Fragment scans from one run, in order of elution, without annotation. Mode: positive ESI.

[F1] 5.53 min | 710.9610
-----
710.970 -- 100
668.481 -- 1
608.930 -- 1
604.058 -- 1
523.841 -- 1
515.233 -- 1
490.304 -- 1
386.212 -- 1
382.215 -- 2
369.175 -- 3
367.083 -- 1
348.072 -- 1
306.084 -- 2
251.139 -- 2
178.122 -- 1
177.124 -- 1
146.112 -- 2
73.035 -- 1
-----

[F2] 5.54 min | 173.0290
-----
144.057 -- 4
131.049 -- 5
128.058 -- 11
127.055 -- 100
126.048 -- 9
117.070 -- 8
116.060 -- 9
115.054 -- 66
91.056 -- 17
-----

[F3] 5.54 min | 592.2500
-----
576.247 -- 19
575.246 -- 100
574.257 -- 54
557.227 -- 11
529.238 -- 12
489.251 -- 23
414.227 -- 26
396.221 -- 21
378.216 -- 12
372.214 -- 13
354.206 -- 10
352.189 -- 10
350.212 -- 22
308.206 -- 15
282.180 -- 12
190.096 -- 15
190.087 -- 60
161.136 -- 12
-----

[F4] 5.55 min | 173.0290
-----
144.057 -- 6
131.049 -- 5
128.060 -- 8
127.055 -- 100
126.046 -- 6
117.071 -- 9
116.061 -- 10
115.054 -- 68
91.054 -- 16
77.039 -- 5
-----

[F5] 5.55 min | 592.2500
-----
575.267 -- 72
575.238 -- 100
574.277 -- 26
574.253 -- 33
529.235 -- 26
511.231 -- 16
489.248 -- 19
414.226 -- 31
396.215 -- 42
378.229 -- 17
378.203 -- 44
372.215 -- 18
368.214 -- 15
354.206 -- 25
350.214 -- 25
324.202 -- 23
282.189 -- 21
190.084 -- 69
-----

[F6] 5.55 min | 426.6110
-----
409.148 -- 15
380.181 -- 19
333.263 -- 22
331.237 -- 16
272.170 -- 14
242.153 -- 18
220.179 -- 15
215.126 -- 24
213.200 -- 18
212.175 -- 20
210.146 -- 30
210.104 -- 16
197.139 -- 15
155.130 -- 21
148.125 -- 30
141.049 -- 24
114.095 -- 100
114.088 -- 36
-----

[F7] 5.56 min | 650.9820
-----
642.439 -- 9
641.955 -- 13
632.941 -- 6
585.396 -- 4
578.914 -- 4
578.415 -- 17
522.376 -- 5
521.867 -- 5
480.141 -- 9
465.319 -- 6
464.821 -- 5
463.326 -- 7
452.143 -- 4
308.104 -- 7
174.062 -- 6
173.061 -- 100
136.040 -- 6
127.058 -- 5
-----

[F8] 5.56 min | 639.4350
-----
631.461 -- 15
630.959 -- 40
630.451 -- 38
630.430 -- 16
604.393 -- 69
603.390 -- 18
573.902 -- 16
567.943 -- 15
567.418 -- 36
566.942 -- 20
566.917 -- 100
549.435 -- 28
547.290 -- 16
540.972 -- 20
517.872 -- 29
455.336 -- 34
438.335 -- 21
151.061 -- 59
-----

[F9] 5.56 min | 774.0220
-----
774.029 -- 100
760.006 -- 1
756.250 -- 1
728.260 -- 1
716.377 -- 1
716.275 -- 1
635.209 -- 3
628.458 -- 1
613.297 -- 1
610.322 -- 1
563.120 -- 1
524.655 -- 1
466.671 -- 1
411.104 -- 1
361.213 -- 1
330.209 -- 1
174.029 -- 1
156.063 -- 1
-----

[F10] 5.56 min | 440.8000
-----
424.276 -- 12
423.276 -- 15
423.259 -- 22
401.157 -- 13
383.254 -- 16
358.274 -- 22
322.240 -- 12
296.212 -- 13
276.734 -- 13
268.217 -- 16
245.199 -- 13
227.176 -- 17
209.166 -- 15
196.171 -- 13
176.034 -- 16
155.129 -- 12
121.099 -- 12
114.092 -- 100
-----

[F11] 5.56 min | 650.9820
-----
641.944 -- 9
641.447 -- 7
578.918 -- 4
578.417 -- 9
577.914 -- 7
521.863 -- 4
317.113 -- 4
309.093 -- 4
308.089 -- 7
228.161 -- 4
174.062 -- 9
173.061 -- 100
154.051 -- 4
147.041 -- 4
-----

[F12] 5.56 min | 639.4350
-----
630.957 -- 100
630.936 -- 20
630.462 -- 51
630.437 -- 15
621.198 -- 17
604.388 -- 26
599.272 -- 15
586.392 -- 23
567.426 -- 37
566.910 -- 23
557.916 -- 17
510.382 -- 17
509.900 -- 15
445.328 -- 22
228.157 -- 15
210.150 -- 14
151.065 -- 41
114.091 -- 20
-----

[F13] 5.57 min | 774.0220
-----
774.029 -- 100
731.861 -- 1
725.257 -- 3
696.464 -- 1
696.016 -- 1
664.740 -- 1
618.171 -- 1
581.453 -- 4
575.726 -- 3
555.303 -- 1
530.734 -- 2
526.889 -- 2
516.152 -- 2
465.312 -- 2
464.192 -- 2
393.105 -- 2
306.081 -- 1
292.108 -- 1
-----

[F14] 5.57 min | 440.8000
-----
423.261 -- 30
378.312 -- 14
347.180 -- 11
286.188 -- 13
268.732 -- 13
227.186 -- 12
227.171 -- 14
220.188 -- 24
207.073 -- 16
205.093 -- 14
196.177 -- 16
172.165 -- 11
164.145 -- 21
155.129 -- 17
150.104 -- 15
128.070 -- 13
114.091 -- 100
100.112 -- 11
-----

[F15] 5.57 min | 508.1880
-----
491.411 -- 6
491.387 -- 3
381.320 -- 4
355.214 -- 18
355.195 -- 6
354.207 -- 100
336.210 -- 4
-----

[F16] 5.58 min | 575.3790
-----
572.884 -- 60
558.240 -- 51
536.135 -- 45
515.243 -- 48
468.203 -- 63
466.820 -- 46
448.007 -- 65
440.206 -- 54
432.254 -- 50
413.241 -- 46
382.817 -- 57
344.086 -- 50
331.102 -- 64
223.987 -- 100
197.131 -- 50
173.057 -- 49
151.069 -- 73
130.065 -- 56
-----

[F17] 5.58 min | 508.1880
-----
508.191 -- 7
491.405 -- 19
451.265 -- 3
436.350 -- 3
416.162 -- 3
387.150 -- 4
378.308 -- 5
367.242 -- 4
355.225 -- 13
355.205 -- 15
354.208 -- 100
336.197 -- 4
309.257 -- 4
275.206 -- 3
-----

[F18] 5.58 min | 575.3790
-----
558.146 -- 55
557.264 -- 86
519.373 -- 38
518.280 -- 100
480.398 -- 35
477.183 -- 37
439.226 -- 35
439.097 -- 54
426.723 -- 47
396.331 -- 36
381.180 -- 35
355.091 -- 39
287.079 -- 72
260.075 -- 50
252.123 -- 79
151.062 -- 38
113.040 -- 46
100.112 -- 46
-----

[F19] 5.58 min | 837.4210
-----
837.424 -- 100
818.817 -- 1
816.241 -- 1
807.568 -- 3
797.742 -- 1
706.493 -- 3
633.311 -- 2
584.287 -- 2
583.302 -- 2
583.277 -- 2
558.558 -- 1
525.262 -- 2
472.234 -- 1
399.085 -- 1
317.101 -- 1
248.048 -- 1
184.904 -- 1
154.055 -- 2
-----

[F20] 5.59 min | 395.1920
-----
387.740 -- 53
377.237 -- 49
377.223 -- 54
377.198 -- 65
374.696 -- 44
373.201 -- 69
349.167 -- 79
337.189 -- 54
307.207 -- 46
305.161 -- 66
298.170 -- 52
267.163 -- 47
235.123 -- 50
203.072 -- 55
149.057 -- 44
133.096 -- 48
127.082 -- 73
112.118 -- 100
-----

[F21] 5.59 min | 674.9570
-----
674.964 -- 100
631.437 -- 3
630.212 -- 3
626.356 -- 6
623.384 -- 3
612.201 -- 4
585.653 -- 3
585.380 -- 3
527.138 -- 3
514.121 -- 3
512.191 -- 3
503.111 -- 6
500.001 -- 4
444.153 -- 3
397.092 -- 3
348.092 -- 6
319.229 -- 3
259.106 -- 3
-----

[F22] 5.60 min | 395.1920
-----
393.215 -- 92
378.294 -- 64
378.247 -- 75
377.220 -- 92
368.094 -- 47
351.128 -- 52
337.197 -- 56
336.114 -- 59
312.240 -- 77
275.175 -- 47
265.113 -- 76
247.111 -- 47
245.159 -- 56
238.147 -- 60
237.017 -- 54
189.170 -- 100
147.126 -- 74
135.117 -- 51
-----

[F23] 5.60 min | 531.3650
-----
515.120 -- 100
490.175 -- 55
452.839 -- 13
446.001 -- 43
440.727 -- 12
427.169 -- 11
413.105 -- 16
394.202 -- 12
389.246 -- 13
341.225 -- 13
341.093 -- 13
311.170 -- 15
247.078 -- 14
235.170 -- 11
218.178 -- 12
193.128 -- 14
142.094 -- 19
133.088 -- 13
-----

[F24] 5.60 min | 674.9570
-----
674.958 -- 100
666.365 -- 4
657.175 -- 4
657.151 -- 5
647.167 -- 11
626.361 -- 4
622.287 -- 3
497.421 -- 3
496.215 -- 3
483.711 -- 4
461.274 -- 5
422.664 -- 5
347.109 -- 4
332.098 -- 3
325.110 -- 3
205.145 -- 3
190.055 -- 4
165.065 -- 7
-----

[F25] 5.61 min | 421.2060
-----
421.212 -- 26
404.212 -- 33
386.198 -- 100
378.203 -- 24
378.187 -- 23
360.184 -- 45
358.199 -- 45
340.195 -- 34
330.206 -- 28
267.136 -- 44
259.133 -- 22
257.151 -- 24
241.159 -- 26
239.143 -- 32
186.041 -- 22
163.150 -- 31
130.052 -- 23
120.067 -- 20
-----

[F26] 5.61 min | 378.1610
-----
361.157 -- 13
342.187 -- 18
342.166 -- 30
296.166 -- 13
290.119 -- 16
259.139 -- 43
259.130 -- 20
247.109 -- 21
242.126 -- 18
241.132 -- 37
241.120 -- 100
236.089 -- 20
229.140 -- 13
213.128 -- 43
208.102 -- 21
199.117 -- 19
195.119 -- 23
120.068 -- 14
-----

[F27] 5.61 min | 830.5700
-----
830.566 -- 100
823.423 -- 2
778.412 -- 4
776.599 -- 3
775.973 -- 3
647.682 -- 3
546.712 -- 2
544.181 -- 2
522.917 -- 4
506.087 -- 2
461.275 -- 2
443.211 -- 3
412.159 -- 3
403.087 -- 3
355.118 -- 2
287.119 -- 3
247.175 -- 4
213.174 -- 3
-----

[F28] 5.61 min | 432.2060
-----
432.210 -- 41
415.298 -- 18
414.270 -- 100
392.178 -- 14
391.201 -- 16
391.169 -- 45
375.229 -- 15
361.229 -- 20
332.240 -- 13
313.033 -- 13
288.205 -- 18
253.159 -- 11
249.171 -- 13
249.159 -- 29
241.199 -- 14
207.125 -- 11
186.142 -- 11
127.039 -- 14
-----

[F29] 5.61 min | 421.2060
-----
404.206 -- 24
403.230 -- 39
387.197 -- 31
386.198 -- 100
378.193 -- 66
360.179 -- 71
359.210 -- 28
358.203 -- 64
340.197 -- 27
330.208 -- 37
285.152 -- 40
267.140 -- 49
259.130 -- 27
257.155 -- 34
239.142 -- 43
163.148 -- 28
120.067 -- 28
102.056 -- 32
-----

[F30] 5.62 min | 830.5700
-----
830.571 -- 100
821.770 -- 1
818.688 -- 1
808.781 -- 1
689.226 -- 2
666.772 -- 1
524.247 -- 2
487.186 -- 2
404.112 -- 2
402.245 -- 2
363.092 -- 2
328.193 -- 2
324.081 -- 1
307.099 -- 2
297.081 -- 2
270.077 -- 2
252.137 -- 1
173.062 -- 2
-----

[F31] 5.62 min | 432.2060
-----
432.202 -- 82
415.280 -- 43
415.238 -- 32
414.280 -- 64
414.264 -- 96
373.199 -- 42
370.270 -- 39
332.196 -- 33
332.184 -- 40
287.203 -- 38
253.194 -- 74
251.198 -- 51
251.179 -- 70
249.168 -- 49
229.163 -- 31
141.097 -- 38
123.084 -- 100
102.059 -- 38
-----

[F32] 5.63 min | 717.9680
-----
717.976 -- 100
682.996 -- 1
617.493 -- 1
604.849 -- 1
550.129 -- 1
361.114 -- 1
308.106 -- 1
291.051 -- 1
238.112 -- 2
174.131 -- 1
173.060 -- 1
-----

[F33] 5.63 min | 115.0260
-----
90.050 -- 6
89.044 -- 42
89.039 -- 100
89.033 -- 27
86.019 -- 5
84.003 -- 7
75.025 -- 8
74.023 -- 7
73.010 -- 7
73.002 -- 4
65.045 -- 20
63.026 -- 10
60.004 -- 6
-----

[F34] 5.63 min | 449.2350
-----
414.229 -- 41
391.218 -- 26
374.199 -- 26
373.213 -- 28
356.188 -- 32
344.185 -- 19
331.213 -- 41
330.222 -- 23
330.206 -- 78
313.185 -- 23
285.188 -- 51
272.163 -- 100
189.126 -- 18
173.063 -- 26
161.139 -- 34
120.068 -- 39
114.094 -- 19
102.055 -- 19
-----

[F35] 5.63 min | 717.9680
-----
700.406 -- 100
568.351 -- 68
457.297 -- 65
383.182 -- 69
381.168 -- 90
153.079 -- 75
145.064 -- 88
-----

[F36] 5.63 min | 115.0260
-----
90.037 -- 6
89.039 -- 100
87.023 -- 4
86.019 -- 9
75.024 -- 5
73.009 -- 6
65.041 -- 5
65.036 -- 4
62.020 -- 10
-----

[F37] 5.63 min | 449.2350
-----
414.244 -- 41
414.222 -- 29
391.222 -- 22
388.200 -- 17
369.222 -- 17
356.190 -- 16
331.206 -- 16
330.211 -- 77
313.176 -- 23
285.187 -- 52
272.180 -- 51
272.163 -- 100
269.199 -- 34
267.179 -- 22
243.137 -- 22
189.127 -- 23
163.149 -- 20
110.024 -- 32
-----

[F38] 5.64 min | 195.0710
-----
180.091 -- 24
180.083 -- 21
179.085 -- 15
165.069 -- 11
152.079 -- 11
122.109 -- 12
121.100 -- 100
119.084 -- 18
111.081 -- 12
111.060 -- 16
105.070 -- 36
93.073 -- 19
93.068 -- 20
91.059 -- 11
81.070 -- 16
79.057 -- 23
77.041 -- 18
69.078 -- 14
-----

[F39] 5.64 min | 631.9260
-----
623.905 -- 22
615.198 -- 33
614.322 -- 23
565.431 -- 23
555.949 -- 21
496.146 -- 32
480.154 -- 35
480.141 -- 100
478.145 -- 52
462.132 -- 99
434.171 -- 42
371.775 -- 41
349.105 -- 44
343.090 -- 36
225.100 -- 26
199.079 -- 19
173.062 -- 23
140.069 -- 19
-----

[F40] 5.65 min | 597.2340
-----
348.098 -- 8
347.095 -- 100
-----

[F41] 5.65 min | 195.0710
-----
181.092 -- 31
166.087 -- 10
154.066 -- 9
137.066 -- 13
121.105 -- 100
121.098 -- 29
119.083 -- 9
111.082 -- 12
110.062 -- 10
105.069 -- 26
97.062 -- 8
95.018 -- 13
93.073 -- 33
91.054 -- 27
79.056 -- 15
77.039 -- 15
72.948 -- 14
72.940 -- 10
-----

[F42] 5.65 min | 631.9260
-----
615.339 -- 16
615.171 -- 34
570.329 -- 14
496.006 -- 16
480.149 -- 71
480.128 -- 16
479.149 -- 30
478.137 -- 36
462.132 -- 100
451.147 -- 14
448.229 -- 14
366.102 -- 20
332.100 -- 18
284.090 -- 26
271.713 -- 15
211.075 -- 23
194.118 -- 13
173.062 -- 13
-----

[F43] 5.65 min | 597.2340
-----
348.094 -- 4
347.095 -- 100
-----

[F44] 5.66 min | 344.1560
-----
326.184 -- 22
316.191 -- 23
304.164 -- 25
301.192 -- 16
300.204 -- 79
300.192 -- 100
287.204 -- 12
283.146 -- 13
272.206 -- 11
262.138 -- 11
166.052 -- 19
162.062 -- 11
162.048 -- 12
150.058 -- 14
134.062 -- 31
132.047 -- 14
114.094 -- 12
93.059 -- 12
-----

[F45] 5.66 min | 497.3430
-----
497.346 -- 20
454.333 -- 19
419.793 -- 27
405.059 -- 21
324.755 -- 48
301.216 -- 42
287.117 -- 20
268.733 -- 21
268.217 -- 32
266.214 -- 23
259.205 -- 20
227.177 -- 37
217.134 -- 20
217.123 -- 43
210.144 -- 25
205.136 -- 18
196.168 -- 40
114.093 -- 100
-----

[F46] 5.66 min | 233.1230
-----
218.097 -- 11
217.124 -- 100
205.066 -- 15
204.082 -- 12
176.088 -- 13
174.103 -- 13
174.074 -- 13
163.112 -- 22
149.095 -- 25
149.089 -- 12
143.078 -- 14
131.052 -- 11
121.064 -- 13
119.090 -- 12
117.043 -- 22
115.060 -- 26
105.070 -- 13
77.040 -- 11
-----

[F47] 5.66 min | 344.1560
-----
326.172 -- 58
322.709 -- 16
316.193 -- 25
301.213 -- 26
301.196 -- 28
300.203 -- 54
300.192 -- 100
291.085 -- 15
282.690 -- 18
273.177 -- 34
254.187 -- 25
207.168 -- 15
192.077 -- 15
191.074 -- 16
188.036 -- 33
174.144 -- 17
160.034 -- 21
147.049 -- 23
-----

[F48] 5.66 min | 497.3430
-----
479.308 -- 19
479.268 -- 17
425.835 -- 20
333.787 -- 16
324.760 -- 17
302.223 -- 18
301.217 -- 76
283.206 -- 36
268.216 -- 42
259.210 -- 19
257.189 -- 20
228.161 -- 20
227.177 -- 18
218.127 -- 16
217.125 -- 100
205.125 -- 58
179.051 -- 26
114.093 -- 53
-----

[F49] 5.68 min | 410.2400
-----
329.210 -- 5
329.192 -- 14
328.191 -- 100
-----

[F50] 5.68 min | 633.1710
-----
616.182 -- 13
615.176 -- 55
496.145 -- 11
481.147 -- 22
480.150 -- 33
463.143 -- 25
462.135 -- 100
362.119 -- 11
343.091 -- 15
332.087 -- 11
317.128 -- 17
317.115 -- 21
316.105 -- 12
315.105 -- 33
315.092 -- 15
304.103 -- 16
211.076 -- 23
136.041 -- 12
-----

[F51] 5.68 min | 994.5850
-----
994.573 -- 100
980.135 -- 1
978.394 -- 1
978.353 -- 1
885.410 -- 1
873.928 -- 1
867.284 -- 1
739.549 -- 1
706.966 -- 1
701.350 -- 1
695.213 -- 2
689.217 -- 1
673.215 -- 1
605.204 -- 1
519.143 -- 1
408.212 -- 1
332.165 -- 1
207.070 -- 1
-----

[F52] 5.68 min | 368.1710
-----
362.132 -- 20
352.200 -- 23
350.180 -- 26
332.171 -- 32
323.097 -- 21
311.200 -- 24
311.186 -- 100
311.174 -- 42
296.214 -- 38
296.203 -- 39
296.193 -- 29
286.157 -- 23
256.259 -- 24
237.105 -- 18
226.885 -- 27
221.055 -- 19
114.093 -- 30
107.089 -- 27
-----

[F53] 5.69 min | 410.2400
-----
369.184 -- 3
329.204 -- 4
329.191 -- 13
328.191 -- 100
159.090 -- 3
-----

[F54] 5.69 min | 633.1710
-----
616.179 -- 35
615.193 -- 29
615.171 -- 13
525.187 -- 10
480.145 -- 42
463.146 -- 35
462.135 -- 100
450.143 -- 20
434.140 -- 14
332.101 -- 26
328.106 -- 10
318.130 -- 13
317.125 -- 23
316.105 -- 10
315.110 -- 10
250.084 -- 10
213.052 -- 24
211.080 -- 21
-----

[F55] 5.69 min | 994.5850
-----
977.395 -- 100
977.318 -- 40
976.684 -- 24
954.130 -- 35
949.409 -- 53
891.271 -- 33
869.218 -- 50
828.363 -- 23
787.260 -- 20
761.652 -- 29
652.304 -- 55
639.700 -- 22
631.410 -- 20
560.164 -- 20
537.200 -- 26
530.138 -- 41
506.276 -- 20
444.288 -- 27
-----

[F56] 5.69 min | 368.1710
-----
368.168 -- 78
351.183 -- 39
311.191 -- 44
311.175 -- 55
308.080 -- 42
296.205 -- 40
296.195 -- 57
278.110 -- 41
258.193 -- 42
235.129 -- 37
208.073 -- 56
207.106 -- 66
167.035 -- 78
159.115 -- 59
158.037 -- 45
133.108 -- 48
112.114 -- 45
105.035 -- 100
-----

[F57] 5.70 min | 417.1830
-----
417.188 -- 100
399.215 -- 35
399.198 -- 31
376.279 -- 20
359.212 -- 42
341.163 -- 19
337.257 -- 20
335.114 -- 16
327.179 -- 28
267.732 -- 16
235.135 -- 34
218.116 -- 14
183.081 -- 17
183.050 -- 15
179.101 -- 29
168.046 -- 16
148.119 -- 21
89.060 -- 20
-----

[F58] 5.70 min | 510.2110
-----
357.227 -- 20
356.222 -- 100
338.212 -- 3
277.179 -- 6
-----

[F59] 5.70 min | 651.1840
-----
643.981 -- 7
613.958 -- 15
498.152 -- 8
463.989 -- 7
380.197 -- 7
366.124 -- 11
346.115 -- 8
345.112 -- 6
345.100 -- 6
308.096 -- 7
216.038 -- 7
216.029 -- 20
199.080 -- 11
177.124 -- 8
175.047 -- 6
173.060 -- 100
148.047 -- 11
136.041 -- 11
-----

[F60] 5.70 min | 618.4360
-----
601.464 -- 84
574.426 -- 40
500.342 -- 40
481.151 -- 87
467.268 -- 100
457.349 -- 90
448.195 -- 42
443.127 -- 43
439.358 -- 49
410.213 -- 52
350.267 -- 40
348.115 -- 76
317.120 -- 51
298.138 -- 41
293.173 -- 38
287.141 -- 90
226.154 -- 41
161.062 -- 58
-----

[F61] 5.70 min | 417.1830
-----
399.199 -- 53
385.163 -- 47
377.210 -- 90
336.106 -- 63
335.206 -- 45
335.102 -- 45
328.175 -- 46
327.185 -- 77
318.101 -- 52
317.093 -- 54
285.172 -- 48
261.124 -- 47
249.110 -- 84
224.187 -- 56
198.059 -- 100
179.117 -- 80
179.104 -- 46
157.099 -- 57
-----

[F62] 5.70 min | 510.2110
-----
436.191 -- 3
357.226 -- 15
356.222 -- 100
338.212 -- 5
-----

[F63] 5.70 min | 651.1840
-----
644.509 -- 17
613.798 -- 32
549.607 -- 13
514.150 -- 14
499.151 -- 19
498.157 -- 12
480.135 -- 19
308.086 -- 18
238.019 -- 11
234.045 -- 17
216.029 -- 24
195.083 -- 17
174.065 -- 19
173.072 -- 14
173.057 -- 100
147.046 -- 27
136.043 -- 23
127.062 -- 14
-----

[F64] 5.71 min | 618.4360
-----
601.311 -- 73
596.440 -- 98
559.069 -- 50
512.365 -- 64
466.690 -- 74
463.147 -- 68
432.312 -- 50
416.335 -- 58
404.810 -- 68
379.302 -- 82
378.116 -- 65
333.952 -- 100
326.711 -- 85
318.844 -- 65
243.182 -- 67
221.205 -- 64
193.047 -- 68
127.120 -- 74
-----

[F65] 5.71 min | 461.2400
-----
415.234 -- 27
414.238 -- 26
414.225 -- 74
403.229 -- 100
403.213 -- 79
342.210 -- 60
313.190 -- 21
313.176 -- 27
298.213 -- 36
285.192 -- 25
285.180 -- 22
284.169 -- 26
269.191 -- 43
267.177 -- 39
258.187 -- 19
249.166 -- 23
120.066 -- 76
100.077 -- 75
-----

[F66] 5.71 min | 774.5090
-----
774.518 -- 100
769.646 -- 2
767.014 -- 1
750.818 -- 1
728.198 -- 1
724.208 -- 1
658.713 -- 1
497.145 -- 1
457.127 -- 1
448.208 -- 1
401.142 -- 1
354.181 -- 1
269.222 -- 1
247.175 -- 1
239.163 -- 1
221.159 -- 3
206.056 -- 1
133.093 -- 1
-----

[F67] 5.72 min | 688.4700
-----
684.392 -- 44
675.497 -- 32
671.325 -- 42
649.379 -- 64
604.429 -- 72
583.269 -- 62
575.388 -- 42
554.272 -- 37
553.242 -- 34
549.159 -- 45
543.328 -- 100
435.193 -- 32
363.265 -- 55
344.232 -- 61
336.903 -- 34
301.179 -- 34
252.137 -- 35
241.056 -- 32
-----

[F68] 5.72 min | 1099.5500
-----
1099.542 -- 43
1004.277 -- 22
866.357 -- 13
644.411 -- 18
643.397 -- 17
625.391 -- 12
607.376 -- 12
463.350 -- 24
409.231 -- 15
362.214 -- 16
361.211 -- 28
361.194 -- 33
266.191 -- 13
240.169 -- 13
239.166 -- 100
239.158 -- 30
221.157 -- 17
187.147 -- 15
-----

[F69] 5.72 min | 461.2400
-----
444.257 -- 9
443.284 -- 21
443.251 -- 16
415.217 -- 12
414.227 -- 65
404.225 -- 21
403.225 -- 100
344.188 -- 19
342.207 -- 50
314.183 -- 9
313.180 -- 21
298.217 -- 33
285.186 -- 43
269.188 -- 26
267.172 -- 22
120.067 -- 30
102.059 -- 8
100.077 -- 27
-----

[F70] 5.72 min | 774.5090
-----
774.520 -- 100
728.383 -- 1
717.254 -- 1
686.000 -- 1
667.934 -- 1
638.409 -- 1
633.299 -- 1
582.103 -- 1
581.909 -- 1
542.092 -- 1
519.315 -- 1
492.068 -- 1
485.129 -- 1
482.071 -- 1
479.200 -- 1
379.231 -- 1
379.119 -- 1
370.107 -- 1
-----

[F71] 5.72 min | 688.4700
-----
649.152 -- 67
646.274 -- 38
603.031 -- 70
600.256 -- 54
586.921 -- 40
582.396 -- 34
567.157 -- 81
549.433 -- 42
464.371 -- 100
421.425 -- 40
414.801 -- 59
408.315 -- 54
334.113 -- 32
296.033 -- 32
258.181 -- 34
241.046 -- 37
174.147 -- 49
152.080 -- 44
-----

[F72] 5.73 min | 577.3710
-----
560.046 -- 27
536.153 -- 47
517.296 -- 27
473.887 -- 27
456.054 -- 35
453.364 -- 32
409.922 -- 37
380.831 -- 48
325.223 -- 86
230.113 -- 32
207.071 -- 40
199.129 -- 64
177.119 -- 29
145.047 -- 37
133.087 -- 100
109.109 -- 37
89.057 -- 28
73.068 -- 28
-----

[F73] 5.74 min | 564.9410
-----
547.307 -- 13
493.366 -- 15
492.368 -- 20
443.313 -- 13
436.328 -- 34
435.824 -- 17
433.984 -- 14
416.175 -- 13
408.289 -- 55
407.812 -- 13
392.294 -- 19
384.137 -- 15
384.125 -- 15
370.784 -- 18
243.088 -- 20
242.080 -- 100
210.149 -- 12
114.090 -- 23
-----

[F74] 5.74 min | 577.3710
-----
550.189 -- 59
506.864 -- 40
494.151 -- 31
492.864 -- 27
478.854 -- 31
435.188 -- 30
371.710 -- 39
303.196 -- 37
229.072 -- 26
223.177 -- 49
199.072 -- 28
155.096 -- 43
153.099 -- 48
146.030 -- 37
133.091 -- 64
133.083 -- 86
124.083 -- 60
89.057 -- 100
-----

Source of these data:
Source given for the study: cover crops
Preparation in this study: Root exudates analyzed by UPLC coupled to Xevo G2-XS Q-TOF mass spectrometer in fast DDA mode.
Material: root exudate
Project: CoverCrop RootExudates LCMS/MS DDA
